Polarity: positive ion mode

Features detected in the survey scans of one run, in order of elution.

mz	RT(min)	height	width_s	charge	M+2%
113.520	12.46	6.1e0	8	-	-
304.907	12.46	4.1e0	5	-	-
138.965	12.47	8.1e0	5	-	-
125.967	12.48	8.6e0	3	-	-
110.522	12.48	7.1e0	7	-	-
160.967	12.48	5.1e0	5	-	-
165.984	12.49	2.8e1	5	-	-
114.081	12.49	4.1e0	2	-	-
149.023	12.50	2.7e1	4	-	-
178.997	12.50	1.1e1	6	-	-
109.023	12.51	5.3e0	4	-	-
114.017	12.52	7.1e0	5	-	-
373.085	12.52	4.1e0	2	-	-
473.341	12.52	1.2e1	4	-	-
102.028	12.52	7.1e0	4	-	-
160.980	12.52	5.3e0	3	-	-
213.883	12.53	8.1e0	3	-	-
181.987	12.53	3.8e0	4	-	-
165.990	12.54	2.5e1	6	-	-
113.017	12.54	2.2e1	9	-	-
128.952	12.54	1.9e1	9	-	-
130.969	12.55	1.5e1	4	-	-
130.010	12.55	5.1e0	4	-	-
142.988	12.56	1.5e1	4	-	-
109.522	12.56	9.1e0	3	-	-
114.070	12.56	4.1e0	5	-	-
145.953	12.57	2.3e1	8	-	-
149.023	12.57	2.0e1	4	-	-
143.961	12.58	4.4e1	10	-	-
140.993	12.58	2.8e1	5	-	-
101.510	12.58	1.1e1	3	-	-
113.510	12.58	7.1e0	3	-	-
108.025	12.58	4.1e0	3	-	-
115.965	12.59	2.6e1	6	-	-
245.881	12.60	1.3e1	4	-	-
100.952	12.60	3.0e0	5	-	-
125.965	12.61	1.0e1	4	-	-
127.976	12.62	6.1e0	4	-	-
102.133	12.62	5.1e0	5	-	-
298.088	12.63	4.1e0	5	-	-
158.005	12.63	1.1e1	6	-	-
522.335	12.65	1.0e1	7	-	-
114.018	12.65	1.0e1	4	-	-
509.299	12.65	6.1e0	5	-	-
281.045	12.65	5.1e0	3	-	-
337.277	12.66	2.1e1	6	-	-
137.963	12.66	1.5e1	2	-	-
112.964	12.66	8.7e0	4	-	-
243.885	12.67	2.4e1	12	-	-
111.520	12.68	4.7e1	29	-	-
143.961	12.68	4.1e1	5	-	-
125.962	12.68	9.8e0	5	-	-
285.907	12.68	4.1e0	3	-	-
101.009	12.68	1.1e1	11	-	-
149.944	12.68	4.1e0	4	-	-
402.806	12.68	4.1e0	4	-	-
154.970	12.69	2.1e1	3	-	-
108.020	12.69	6.1e0	3	-	-
241.889	12.70	3.4e1	6	-	-
137.967	12.70	1.3e1	2	-	-
141.991	12.71	1.9e1	5	-	-
313.906	12.71	1.5e1	4	-	-
142.991	12.71	1.3e1	3	-	-
100.008	12.71	1.2e1	5	-	-
282.912	12.71	1.1e1	3	-	-
231.945	12.71	4.1e0	7	-	-
117.959	12.72	1.0e1	8	-	-
185.983	12.72	4.1e0	7	-	-
429.320	12.73	2.6e1	5	-	-
144.986	12.73	1.1e1	5	-	-
149.021	12.74	1.9e1	5	-	-
158.000	12.74	1.4e1	4	-	-
101.072	12.75	9.1e0	5	-	-
130.968	12.76	1.2e1	11	-	-
141.960	12.77	4.5e1	19	-	-
125.969	12.77	1.4e1	5	-	-
137.971	12.77	1.4e1	4	-	-
245.887	12.77	1.1e1	5	-	-
153.956	12.77	6.1e0	4	-	-
114.015	12.78	8.1e0	6	-	-
223.986	12.79	2.2e1	7	-	-
111.976	12.79	1.0e1	6	-	-
430.314	12.79	9.6e0	6	-	-
512.419	12.79	1.0e1	3	-	-
117.966	12.79	1.0e1	4	-	-
243.883	12.80	2.1e1	6	-	-
241.886	12.81	2.7e1	8	-	-
101.070	12.81	1.3e1	9	-	-
407.339	12.81	1.2e1	3	-	-
146.986	12.82	5.1e0	4	-	-
113.965	12.83	4.0e1	20	-	-
429.321	12.84	2.2e1	6	-	-
337.270	12.84	2.0e1	3	-	-
517.356	12.84	5.1e0	3	-	-
111.115	12.84	3.0e0	3	-	-
199.990	12.84	7.1e0	4	-	-
109.521	12.85	5.1e0	4	-	-
386.287	12.85	5.1e0	3	-	-
167.002	12.85	5.1e0	4	-	-
116.971	12.85	4.1e0	4	-	-
155.960	12.86	5.1e0	2	-	-
124.954	12.86	5.1e0	4	-	-
143.961	12.87	4.2e1	8	-	-
101.507	12.87	1.2e1	6	-	-
161.970	12.87	5.1e0	9	-	-
153.135	12.87	4.1e0	3	-	-
153.984	12.88	1.2e1	7	-	-
287.904	12.88	5.1e0	3	-	-
111.685	12.88	4.1e0	4	-	-
115.967	12.89	3.4e1	10	-	-
243.892	12.89	2.3e1	6	-	-
295.886	12.89	5.1e0	4	-	-
213.890	12.89	5.1e0	4	-	-
127.972	12.89	4.1e0	5	-	-
112.960	12.90	1.1e1	4	-	-
114.017	12.90	8.5e0	4	-	-
126.974	12.90	7.0e0	4	-	-
766.520	12.90	5.1e0	4	-	-
451.378	12.90	4.1e0	3	-	-
114.973	12.90	4.1e0	4	-	-
101.012	12.90	1.2e1	5	-	-
301.156	12.91	5.1e0	6	-	-
113.015	12.93	2.9e1	11	-	-
117.962	12.93	1.4e1	11	-	-
154.968	12.94	2.0e1	6	-	-
144.987	12.94	1.1e1	3	-	-
186.976	12.95	4.1e1	7	-	-
128.955	12.96	1.9e1	15	-	-
114.078	12.96	3.7e0	4	-	-
102.134	12.97	5.1e0	4	-	-
142.993	12.98	1.3e1	3	-	-
159.974	12.98	4.1e0	3	-	-
195.995	13.00	1.1e1	5	-	-
282.910	13.00	1.1e1	6	-	-
102.129	13.00	5.5e0	7	-	-
126.973	13.00	5.5e0	4	-	-
155.973	13.00	5.1e0	7	-	-
182.966	13.01	4.0e1	10	-	-
114.022	13.01	8.1e0	4	-	-
130.964	13.01	1.2e1	9	-	-
101.510	13.01	1.0e1	3	-	-
509.302	13.01	6.1e0	7	-	-
380.335	13.01	4.1e0	4	-	-
241.888	13.02	2.7e1	4	-	-
363.306	13.02	9.1e0	5	-	-
140.957	13.03	1.2e1	3	-	-
144.990	13.03	9.1e0	5	-	-
117.954	13.04	9.1e0	5	-	-
239.893	13.04	5.1e0	3	-	-
158.964	13.06	4.1e1	11	-	-
113.965	13.06	3.0e1	38	-	-
260.879	13.06	7.1e0	4	-	-
131.531	13.06	4.1e0	3	-	-
111.897	13.06	3.0e0	3	-	-
337.277	13.06	1.9e1	6	-	-
408.363	13.06	5.1e0	4	-	-
115.964	13.07	2.9e1	10	-	-
112.086	13.07	4.5e0	3	-	-
101.071	13.08	1.5e1	11	-	-
282.906	13.08	9.1e0	8	-	-
147.956	13.08	8.1e0	5	-	-
140.992	13.09	2.8e1	4	-	-
570.473	13.09	5.1e0	5	-	-
142.989	13.10	1.7e1	4	-	-
115.966	13.11	2.6e1	5	-	-
927.227	13.11	4.1e0	3	-	-
110.018	13.12	3.4e1	51	-	-
145.959	13.12	2.0e1	3	-	-
109.520	13.12	5.1e0	10	-	-
108.021	13.12	5.1e0	11	-	-
137.974	13.14	1.2e1	4	-	-
482.385	13.14	5.9e0	6	-	-
128.947	13.15	1.0e1	3	-	-
140.997	13.16	3.9e1	9	-	-
526.429	13.16	7.1e0	6	-	-
385.286	13.16	5.1e0	3	-	-
142.993	13.17	1.6e1	3	-	-
398.318	13.17	6.1e0	5	-	-
131.527	13.17	3.0e0	4	-	-
100.009	13.17	1.3e1	4	-	-
108.959	13.17	6.2e0	9	-	-
303.881	13.18	5.1e0	4	-	-
180.970	13.18	5.1e0	4	-	-
241.887	13.19	3.4e1	3	-	-
128.953	13.19	1.3e1	3	-	-
154.971	13.21	2.7e1	14	-	-
137.964	13.21	1.1e1	5	-	-
108.020	13.22	7.1e0	4	-	-
119.952	13.22	5.1e0	5	-	-
288.913	13.22	4.1e0	3	-	-
428.349	13.22	4.1e0	2	-	-
114.014	13.23	9.8e0	3	-	-
108.971	13.23	7.1e0	3	-	-
284.914	13.23	1.9e1	7	-	-
113.518	13.24	7.1e0	3	-	-
482.405	13.24	7.0e0	4	-	-
243.887	13.25	3.8e1	9	-	-
113.018	13.25	3.4e1	6	-	-
130.970	13.25	1.1e1	5	-	-
195.988	13.25	1.1e1	5	-	-
